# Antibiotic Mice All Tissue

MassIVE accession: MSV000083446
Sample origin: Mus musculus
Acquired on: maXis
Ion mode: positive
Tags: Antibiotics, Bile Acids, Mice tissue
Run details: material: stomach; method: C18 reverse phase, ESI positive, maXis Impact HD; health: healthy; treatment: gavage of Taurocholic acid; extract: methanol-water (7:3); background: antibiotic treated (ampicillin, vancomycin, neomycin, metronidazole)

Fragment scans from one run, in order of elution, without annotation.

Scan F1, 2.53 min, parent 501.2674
strong (>30%): 187.106
medium (5-30%): 110.076 111.054 115.084 116.071 120.087 129.106 130.105 136.074 144.073 155.082 157.098 157.128 169.097 169.130 171.151 173.089 174.087 179.088 182.090 185.094 188.111 195.080 196.073 200.130 211.108 212.108 212.137 216.094 228.131 256.127 274.139 286.174 298.143 315.166 367.204

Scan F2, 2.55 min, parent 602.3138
strong (>30%): 169.097 288.155 375.188
medium (5-30%): 129.102 141.103 167.082 170.099 173.091 182.083 185.092 186.094 187.108 191.103 205.078 217.113 226.117 228.135 240.135 244.125 252.132 256.130 257.127 270.144 279.149 289.159 295.161 297.153 315.166 316.168 355.197 357.173 358.179 375.154 412.218 483.260 602.319

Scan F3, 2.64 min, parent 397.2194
strong (>30%): 187.108
medium (5-30%): 110.070 120.078 129.101 136.074 141.102 143.117 145.059 147.111 169.099 185.164 187.078 188.111 207.115 213.127
weak (<5%): 84.079 86.093 115.086 130.101 156.078 166.085 171.114 173.126 175.121 182.082 186.125 200.139 202.083 209.095 213.094 216.066 226.118 226.154 236.104 244.126 312.165

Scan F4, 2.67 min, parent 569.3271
strong (>30%): 169.134 197.128 261.117 310.211 374.203
medium (5-30%): 129.104 147.075 198.131 228.134 244.093 262.121 311.174 311.215 357.175 375.207 407.229 424.252 425.245 440.212 442.268 553.296
weak (<5%): 187.109 213.162 226.083 227.067 243.105 245.096 327.200 340.146 356.193 396.261 443.267 473.270 525.296 552.315 554.304

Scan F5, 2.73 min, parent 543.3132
strong (>30%): 169.133 197.128 234.107
medium (5-30%): 110.071 129.102 130.048 147.076 170.136 185.164 198.129 199.072 201.118 216.101 235.111 310.209 543.311
weak (<5%): 86.094 101.065 136.074 141.102 159.077 184.108 185.103 186.090 187.109 199.107 212.100 213.125 213.160 217.078 226.151 244.092 264.137 301.126 379.235 397.243

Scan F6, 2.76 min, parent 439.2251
strong (>30%): 110.072 129.102 143.117 207.113 215.140
medium (5-30%): 102.053 120.080 129.069 136.076 144.063 147.077 147.111 157.097 162.089 171.111 173.126 175.119 181.098 182.084 183.150 199.070 199.104 208.112 211.141 221.098 223.104 227.102 235.108 239.110 245.093 267.104 318.144 356.149 383.206 396.145 424.144

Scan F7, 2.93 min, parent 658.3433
strong (>30%): 242.150 258.142 260.156 286.175 383.154 400.178 528.242 658.344
medium (5-30%): 136.079 187.106 199.075 209.103 217.114 240.098 243.132 244.124 245.187 257.119 283.139 286.126 354.169 355.154 356.160 370.208 371.192 372.186 373.175 373.209 382.192 388.223 416.214 417.211 511.218 513.303 641.319 642.326

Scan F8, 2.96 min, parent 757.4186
strong (>30%): 240.097 242.150 257.125 368.155 370.208 385.184 498.267 499.259 516.279 626.327 757.418
medium (5-30%): 101.070 131.117 146.093 214.155 229.132 239.116 243.136 258.126 260.161 351.131 353.184 354.171 367.174 369.160 371.197 387.236 388.218 419.190 481.237 482.232 500.266 515.295 517.287 609.300 627.322

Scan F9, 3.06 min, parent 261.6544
strong (>30%): 136.074
medium (5-30%): 91.052 119.048 120.080 121.085 137.073 138.078 175.118 229.157
weak (<5%): 84.081 92.056 98.059 103.044 112.090 113.069 115.085 116.072 118.017 130.095 131.043 132.081 138.108 146.060 147.120 151.085 152.064 157.105 159.090 162.087 185.093 207.098 208.144 216.100 228.184 230.124 234.136

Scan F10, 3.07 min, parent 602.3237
strong (>30%): 300.190
medium (5-30%): 102.057 129.102 169.098 183.145 186.121 200.101 201.119 202.125 203.099 211.142 213.124 215.140 219.110 227.102 229.115 231.087 247.123 282.177 301.196 302.136 310.175 371.230 372.238 399.189 602.317
weak (<5%): 116.070 132.100 136.073 159.114 183.075 187.132 199.176 299.182 315.165 340.153

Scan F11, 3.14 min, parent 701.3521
strong (>30%): 189.123 558.254 593.795 607.795 701.356
medium (5-30%): 86.098 120.080 129.100 175.068 186.120 203.108 213.163 214.118 214.163 230.077 235.141 240.100 315.162 316.182 327.122 334.139 342.180 402.233 445.166 471.236 483.215 512.253 528.269 530.258 557.761 558.769 593.293 594.274 596.325 607.311 699.422

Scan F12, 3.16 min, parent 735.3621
strong (>30%): 299.168 350.171
medium (5-30%): 110.072 129.102 136.077 141.100 169.097 182.076 185.090 185.125 186.131 187.107 200.141 201.120 202.083 215.137 227.094 242.149 243.137 244.127 256.130 260.163 282.107 286.153 290.111 327.131 351.170 368.192 377.142 386.202 387.153 421.201 437.198 438.211 718.352 735.361

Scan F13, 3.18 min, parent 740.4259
strong (>30%): 129.102 169.134 197.127 243.109 310.209 342.178 356.193 424.256 552.317 651.380 740.426
medium (5-30%): 110.070 120.079 136.078 165.098 169.097 200.139 211.140 226.119 244.111 299.162 343.183 377.145 389.149 410.249 414.200 425.252 431.219 441.295 442.291 455.252 535.288 536.300 544.290 553.313 634.355

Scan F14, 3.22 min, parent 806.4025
strong (>30%): 350.171 457.239
medium (5-30%): 169.097 202.082 228.134 253.118 256.128 256.165 315.169 327.132 344.156 351.172 370.212 437.202 439.227 440.214 458.242 551.245 625.334 789.379 806.407
weak (<5%): 143.080 185.094 211.144 273.119 332.158 341.178 353.147 370.171 412.219 429.247 438.207 483.256 533.241 534.214 788.391

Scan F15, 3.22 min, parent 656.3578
strong (>30%): 129.103 169.097 171.148 183.150 211.143 244.131 258.109 272.124 300.191 399.259
medium (5-30%): 110.071 120.078 147.076 186.090 189.123 199.144 212.100 226.117 227.101 237.134 240.099 255.095 255.144 256.130 301.196 324.226 337.152 341.147 342.127 343.208 359.158 387.224 400.258 439.182 630.289 640.332

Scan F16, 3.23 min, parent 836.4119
strong (>30%): 202.084 350.172
medium (5-30%): 129.104 136.075 160.074 169.096 173.092 182.088 185.094 203.093 204.091 219.113 230.114 243.123 256.129 286.182 299.171 313.147 318.154 351.174 356.161 358.185 374.166 400.231 412.221 437.201 469.249 470.240 487.254 488.263 551.246 622.040 638.359 818.410 819.383 836.410

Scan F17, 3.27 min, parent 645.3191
strong (>30%): 136.075 175.088 203.085 244.094 332.124 385.207 388.214 435.230 446.168 563.289
medium (5-30%): 129.101 141.100 169.095 175.121 186.119 201.118 204.094 212.105 229.151 240.101 243.143 244.125 260.160 333.136 347.090 370.208 371.191 394.174 401.144 410.236 422.742 436.239 513.260 546.257 564.299 597.233

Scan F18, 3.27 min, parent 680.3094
strong (>30%): 171.148 199.144
medium (5-30%): 129.099 136.074 172.070 172.151 185.086 185.131 197.128 200.147 202.079 213.160 214.118 215.143 227.100 229.120 231.102 243.136 245.128 300.189 312.236 314.162 315.179 343.203 386.163 386.210 414.241 426.250 428.201 435.239 456.278 466.230 483.246 534.262 677.363 678.352

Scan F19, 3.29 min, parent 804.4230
strong (>30%): 356.192 437.205 449.239 453.248 552.315 804.419
medium (5-30%): 86.099 169.096 169.131 171.110 197.127 212.100 228.136 242.149 268.163 283.140 311.174 339.201 350.176 357.203 382.207 410.243 436.218 438.209 438.277 450.242 454.249 524.286 535.285 536.290 553.309 563.281 606.321 623.349 624.342 801.396

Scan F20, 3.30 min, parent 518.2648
strong (>30%): 129.101 136.075 215.138
medium (5-30%): 86.093 102.053 110.070 120.079 130.048 130.066 147.045 147.114 159.090 177.082 182.077 185.092 185.129 185.167 186.123 187.110 187.141 197.126 199.111 199.180 201.120 213.083 226.114 226.153 229.155 230.125 233.084 239.112 240.134 242.188 247.106 270.145 278.113

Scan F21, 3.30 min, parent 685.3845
strong (>30%): 110.072 129.100 147.074 185.128 242.148 257.122 258.106 299.173 300.192 370.206
medium (5-30%): 86.098 130.048 136.074 146.094 155.080 157.132 185.087 187.106 197.127 200.138 201.125 211.143 212.103 228.132 241.081 254.147 275.132 297.151 298.173 316.189 368.168 386.167 386.200 412.249 426.233 499.292

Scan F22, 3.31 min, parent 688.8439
strong (>30%): 147.077 159.113 187.107 242.150 257.125 275.136 299.173 316.186 370.206 371.210 403.194 412.259 435.234 444.240 499.285 685.388 686.386
medium (5-30%): 185.129 201.123 219.134 228.135 243.149 258.104 290.118 317.187 384.257 386.169 410.241 426.228 427.220 445.245 476.211 481.274 500.279 533.205 618.287

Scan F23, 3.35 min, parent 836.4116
strong (>30%): 421.207
medium (5-30%): 169.096 189.088 212.102 228.134 240.137 283.140 284.159 302.173 354.175 416.213 417.217 422.209 496.241 513.264 535.251 567.280 584.299 585.312 637.331 638.317 639.319 655.339 656.343 836.410
weak (<5%): 129.101 141.103 253.114 298.134 324.152 423.211 442.229 467.264 497.243 556.307 568.284

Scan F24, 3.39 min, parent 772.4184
strong (>30%): 129.101 242.149 258.145 370.207 371.201 372.186 385.205 513.301 770.443 772.420
medium (5-30%): 185.127 219.130 240.097 240.134 243.149 244.128 257.125 259.149 260.163 272.121 298.210 341.217 354.176 388.222 400.177 402.233 478.262 483.288 484.296 495.290 514.266 514.295 531.270 582.355 583.364 641.320

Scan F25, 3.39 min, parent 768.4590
strong (>30%): 129.101 242.150 258.143 370.206 483.291 582.358
medium (5-30%): 169.097 185.091 185.127 187.108 214.153 216.133 226.116 237.123 240.095 240.133 244.131 257.123 286.175 325.186 341.215 353.177 371.209 372.186 381.250 385.206 469.271 470.275 473.229 495.293 496.278 497.264 513.303 554.368 573.285 583.363

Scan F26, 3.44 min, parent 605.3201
strong (>30%): 244.128
medium (5-30%): 120.079 147.076 156.077 185.163 187.143 213.157 215.137 217.117 245.131 344.183 391.198 605.327
weak (<5%): 110.071 129.101 159.109 183.147 201.122 211.144 218.118 226.114 227.102 229.155 255.143 288.151 296.196 314.206 320.159 342.175 357.178 362.207 392.198 423.235 459.220

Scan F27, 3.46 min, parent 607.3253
strong (>30%): 217.117 244.129
medium (5-30%): 86.097 129.101 136.074 159.112 185.166 187.144 201.120 215.138 245.130 320.160 344.183 347.134 391.198 392.199 459.218 605.326
weak (<5%): 110.069 120.079 147.078 156.079 173.126 187.105 211.144 213.091 216.097 226.113 270.143 288.152 343.182 345.187 348.136 362.210 492.259 558.290

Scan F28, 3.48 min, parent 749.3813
strong (>30%): 435.222 749.385
medium (5-30%): 141.100 169.097 185.094 187.107 226.118 228.131 244.127 252.134 256.127 267.134 268.140 270.143 282.181 297.156 300.190 315.167 339.169 350.170 351.171 357.174 381.250 412.218 417.215 418.213 436.225 455.265 483.256 522.255 523.260 566.294 584.301 731.371
weak (<5%): 287.170 556.313

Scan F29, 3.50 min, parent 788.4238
strong (>30%): 242.147 245.126 370.209 419.226
medium (5-30%): 120.079 129.102 185.125 201.123 215.134 217.131 219.145 225.120 226.119 240.095 243.151 246.130 247.140 257.124 259.173 322.172 344.192 345.197 353.184 371.210 373.189 420.231 427.225 455.224 529.272 530.270 547.289 548.285 614.330 713.397 714.393 788.422

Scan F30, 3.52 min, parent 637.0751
strong (>30%): 136.075 185.163 213.158 239.101
medium (5-30%): 86.096 129.102 137.078 147.075 186.122 186.166 199.180 201.124 214.162 227.177 294.142 300.192 635.368 637.077
weak (<5%): 84.078 120.078 159.093 171.109 187.069 228.131 229.152 240.103 243.129 247.108 350.130 373.173 380.173 389.127 504.272 515.752 551.297 634.364

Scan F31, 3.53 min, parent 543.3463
strong (>30%): 86.094 110.071 120.080 129.101 183.148 185.162 186.085 186.121 199.179 228.132 229.152 299.170
medium (5-30%): 104.053 130.051 132.099 136.074 141.065 155.082 158.091 171.111 175.116 185.090 197.126 200.134 203.135 208.104 211.145 214.117 227.174 231.042 233.129 247.105 271.174 283.178 328.187 435.233

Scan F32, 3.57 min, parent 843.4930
strong (>30%): 240.099 257.124 325.187 368.157 373.245 385.186 471.256 481.242 488.285 498.269 599.313 600.318 712.403 843.495
medium (5-30%): 197.123 213.162 242.152 258.129 329.185 343.198 350.170 353.180 358.182 367.169 370.205 454.235 480.258 484.283 501.308 581.311 611.347 694.387 695.374 713.403 839.485 840.488

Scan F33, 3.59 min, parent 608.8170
strong (>30%): 147.075 217.130 234.107 478.223
medium (5-30%): 129.101 130.051 136.074 183.111 187.109 199.068 200.138 201.118 216.096 217.079 226.116 228.130 229.152 235.110 240.095 242.147 245.125 257.121 274.150 302.137 332.156 347.137 368.143 370.201 385.185 460.213 479.228 480.255 481.238 498.257 515.290 591.304

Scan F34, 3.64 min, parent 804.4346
strong (>30%): 169.099 276.136 314.212 401.242 404.198 405.217 491.233 804.441
medium (5-30%): 165.102 173.131 198.091 204.090 213.165 216.100 217.158 237.127 240.139 296.124 315.219 354.176 382.213 400.226 402.242 406.220 446.216 455.238 473.222 480.255 492.232 511.296 529.302 551.283 568.320 639.351 640.351 802.438

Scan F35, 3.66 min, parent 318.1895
strong (>30%): 130.069 132.083 144.083 159.096
medium (5-30%): 115.058 117.059 120.084 131.072 133.087 142.068 143.074 158.087 160.080 160.098 170.065
weak (<5%): 84.051 103.056 118.071 134.093 141.109 145.082 168.082 171.063 199.108 301.141

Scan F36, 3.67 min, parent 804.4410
strong (>30%): 804.449
medium (5-30%): 86.101 147.081 155.096 171.123 187.110 201.127 204.095 213.166 227.105 229.161 235.102 242.155 252.140 279.173 314.214 354.175 370.223 401.252 407.180 408.237 435.239 438.256 439.250 466.290 491.253 496.322 519.280 554.380 582.382 659.335 800.504 801.340 801.490 801.513 802.450

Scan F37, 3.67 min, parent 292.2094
strong (>30%): 147.048
medium (5-30%): 119.053 148.051 204.109
weak (<5%): 84.083 91.056 100.012 107.053 119.030 120.080 123.117 129.098 139.085 161.878 180.089 185.032 204.073 205.109 212.044 212.147 238.082 248.027

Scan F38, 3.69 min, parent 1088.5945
strong (>30%): 739.426 740.426 1088.594
medium (5-30%): 242.151 257.133 376.228 407.234 413.280 463.273 478.248 483.326 484.312 485.287 498.270 591.332 594.326 609.303 626.338 628.338 628.387 654.324 685.388 711.431 713.382 722.393 723.409 741.406
weak (<5%): 187.108 327.206 350.177 351.186 453.263 481.256 554.297 614.373 984.561

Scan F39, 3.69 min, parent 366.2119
strong (>30%): 120.083
medium (5-30%): 86.098 103.056 104.061 110.074 121.087 130.051 132.108 136.039 144.082 162.093 173.132 199.183 209.114 217.098 217.135 218.141
weak (<5%): 84.045 85.089 117.070 118.067 129.104 136.083 137.081 165.102 172.081 181.099 183.118 185.062 201.121 207.114 222.093 226.122 227.173 261.118 304.159

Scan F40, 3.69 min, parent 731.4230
strong (>30%): 261.125 505.251
medium (5-30%): 217.139 226.122 227.177 244.098 245.133 262.125 359.180 360.173 408.196 488.225 506.253 731.423
weak (<5%): 86.099 129.104 136.081 147.081 199.186 201.132 202.089 211.149 217.108 227.072 246.137 324.236 354.185 377.193 460.231 472.277 487.243 489.233 501.256 507.260 614.344 729.410
